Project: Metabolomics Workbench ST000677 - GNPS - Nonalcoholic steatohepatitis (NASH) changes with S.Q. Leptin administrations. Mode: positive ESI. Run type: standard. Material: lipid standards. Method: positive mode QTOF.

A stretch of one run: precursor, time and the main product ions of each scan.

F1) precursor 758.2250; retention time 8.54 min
strong (>30%): 758.222
medium (5-30%): 281.051 341.017 429.088 503.107
weak (<5%): 147.066 207.032 221.084 266.998 295.102 326.967 355.070 415.037 741.196 755.807

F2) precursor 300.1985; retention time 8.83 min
strong (>30%): 283.177 300.203
medium (5-30%): 73.014 88.113 89.062 130.938 133.083 159.115 166.983 177.112 187.002 188.000 197.949 239.994 265.177 265.253 283.260
weak (<5%): 139.975

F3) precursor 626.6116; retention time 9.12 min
strong (>30%): 626.613
medium (5-30%): 609.509
weak (<5%): 277.216 295.225 301.137 309.241 327.257 413.273 591.483 591.523 609.588 624.601

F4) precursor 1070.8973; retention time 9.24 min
strong (>30%): 413.266 680.620 1070.896

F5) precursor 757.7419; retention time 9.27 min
strong (>30%): 697.590 757.744
medium (5-30%): 100.112 337.243 338.242
weak (<5%): 416.314

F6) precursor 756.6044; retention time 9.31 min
strong (>30%): 756.606
medium (5-30%): 337.243 696.586
weak (<5%): 397.292 416.309

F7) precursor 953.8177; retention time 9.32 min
strong (>30%): 279.162 640.628 675.669
medium (5-30%): 205.084 360.351 658.636 876.592 893.657 953.809
weak (<5%): 149.023 680.610 864.567 893.618

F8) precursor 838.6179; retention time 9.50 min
strong (>30%): 761.501 838.625
medium (5-30%): 773.536 791.555 802.417
weak (<5%): 521.252 718.464 778.601 803.586 821.570 821.589 821.638 821.770

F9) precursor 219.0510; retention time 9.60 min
strong (>30%): 98.975 159.032
medium (5-30%): 158.995 203.139
weak (<5%): 54.987 135.004 219.052

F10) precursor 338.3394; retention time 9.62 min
strong (>30%): 59.062 60.082 338.339
medium (5-30%): 60.066 88.115 149.027 256.258 279.154 303.306 321.272 321.316
weak (<5%): 205.082

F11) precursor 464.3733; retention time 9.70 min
strong (>30%): 74.098 464.376
medium (5-30%): 343.013 429.086 447.108
weak (<5%): 223.061 341.005 431.096 447.130

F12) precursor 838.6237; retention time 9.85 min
strong (>30%): 761.508 838.622
medium (5-30%): 773.539 791.551
weak (<5%): 521.263 532.754 533.750 537.253 565.499 613.895 722.479 744.454 802.411 802.439 803.591 821.600

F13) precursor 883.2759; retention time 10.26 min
strong (>30%): 883.276
medium (5-30%): 578.817 579.823 580.827 610.873 611.878
weak (<5%): 577.810 581.834 582.839 609.872 612.885 613.892

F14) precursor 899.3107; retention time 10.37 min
strong (>30%): 899.303
medium (5-30%): 594.846 595.851 596.856 610.872 611.880
weak (<5%): 593.833 597.859 599.502 601.506 602.524 609.876 612.878 612.908 613.886 881.762 882.737 896.422

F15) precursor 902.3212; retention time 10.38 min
strong (>30%): 597.861 902.321
medium (5-30%): 613.890
weak (<5%): 596.858 598.864

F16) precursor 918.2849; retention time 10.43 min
strong (>30%): 612.885 613.891 614.899
medium (5-30%): 611.932 615.895 915.422
weak (<5%): 615.521

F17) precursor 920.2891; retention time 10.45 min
strong (>30%): 613.891 614.894 615.897
medium (5-30%): 616.902
weak (<5%): 612.888 917.402

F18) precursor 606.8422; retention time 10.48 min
strong (>30%): 606.843
medium (5-30%): 606.404 606.468 606.643
weak (<5%): 606.597

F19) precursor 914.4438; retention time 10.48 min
strong (>30%): 609.867 610.873 611.879 612.885
medium (5-30%): 608.861 613.891

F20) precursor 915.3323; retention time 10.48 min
strong (>30%): 610.872 611.880 612.885 915.332
medium (5-30%): 609.865 613.892
weak (<5%): 614.897

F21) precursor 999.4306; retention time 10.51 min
strong (>30%): 999.427
medium (5-30%): 355.078 613.896 917.280
weak (<5%): 100.116 102.129 281.051 356.067 371.101 371.136 430.075 445.126 503.107 914.230 917.217 918.310 964.221

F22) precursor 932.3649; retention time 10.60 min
strong (>30%): 932.366
medium (5-30%): 611.878 612.883 627.904 628.914 629.918
weak (<5%): 613.894 626.898

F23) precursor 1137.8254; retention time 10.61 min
strong (>30%): 1137.819
medium (5-30%): 341.016 355.068 371.101 429.087 445.118
weak (<5%): 221.083 223.060 281.049 356.069 356.088 372.099 430.093 446.121 503.098 504.113 519.135 1134.181

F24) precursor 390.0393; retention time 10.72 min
strong (>30%): 149.022 243.173 276.895 294.910 329.861 329.895 348.986 355.068 355.233 373.307
medium (5-30%): 242.895 252.903 264.020 285.959 355.244 355.275 355.291 373.280

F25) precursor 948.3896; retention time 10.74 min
strong (>30%): 948.397
medium (5-30%): 611.878 612.886 643.935 644.941 645.950
weak (<5%): 610.860 613.893 642.916 646.971 888.534

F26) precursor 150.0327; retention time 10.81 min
strong (>30%): 65.041 66.044 94.039 122.032
medium (5-30%): 93.033 121.030

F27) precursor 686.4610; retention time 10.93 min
strong (>30%): 149.023 279.161 391.284
medium (5-30%): 167.031 205.082 343.016
weak (<5%): 205.093 261.143 371.095

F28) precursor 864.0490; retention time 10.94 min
strong (>30%): 221.047 474.328 564.505 579.533 604.542 744.655 846.848
medium (5-30%): 762.592

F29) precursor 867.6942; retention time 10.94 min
strong (>30%): 579.533 580.537

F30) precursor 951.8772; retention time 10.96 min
strong (>30%): 102.129
medium (5-30%): 100.116 102.095 103.031 103.090 103.135 552.489 580.534 847.757 871.743 873.780 891.734

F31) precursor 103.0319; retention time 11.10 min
strong (>30%): 60.047 103.033
medium (5-30%): 59.993 60.083 61.050 61.086 86.007
weak (<5%): 58.066 58.996 59.069 75.099

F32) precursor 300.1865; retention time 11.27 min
strong (>30%): 130.943 240.008 283.180 283.264
medium (5-30%): 80.948 88.117 89.060 133.085 180.981 187.002 188.001 197.951 239.992 247.249 259.042 265.177 265.223 283.230

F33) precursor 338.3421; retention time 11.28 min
strong (>30%): 59.063 60.083 338.340
medium (5-30%): 60.066 149.023 256.263 279.160 303.295 321.317
weak (<5%): 88.113

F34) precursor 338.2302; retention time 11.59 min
strong (>30%): 59.062
medium (5-30%): 60.066 60.083 149.023 321.317
weak (<5%): 88.113 279.158 303.307

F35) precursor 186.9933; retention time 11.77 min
strong (>30%): 104.993 127.956 169.965 186.995
medium (5-30%): 88.024 128.951 145.964 168.988
weak (<5%): 113.973

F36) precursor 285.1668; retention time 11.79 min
strong (>30%): 285.167
medium (5-30%): 155.030 181.014 226.997 229.103
weak (<5%): 98.977 116.957 165.003 173.040 183.961 201.126 224.981 225.048 225.130 249.180 267.202 268.137 268.162

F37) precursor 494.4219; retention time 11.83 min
strong (>30%): 102.129 103.132 476.224
medium (5-30%): 167.993 169.118 277.220 293.193 295.215 295.231 309.252 325.220 327.240 343.228 434.115 477.289
weak (<5%): 259.206

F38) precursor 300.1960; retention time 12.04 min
strong (>30%): 239.997 283.176
medium (5-30%): 88.113 89.062 102.124 130.937 133.086 167.996 180.976 186.999 188.003 197.948 199.967 265.181 265.213 265.245 283.224 283.261

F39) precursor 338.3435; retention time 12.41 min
strong (>30%): 59.062 338.341
medium (5-30%): 60.066 60.083 149.023 278.939 279.159 321.320
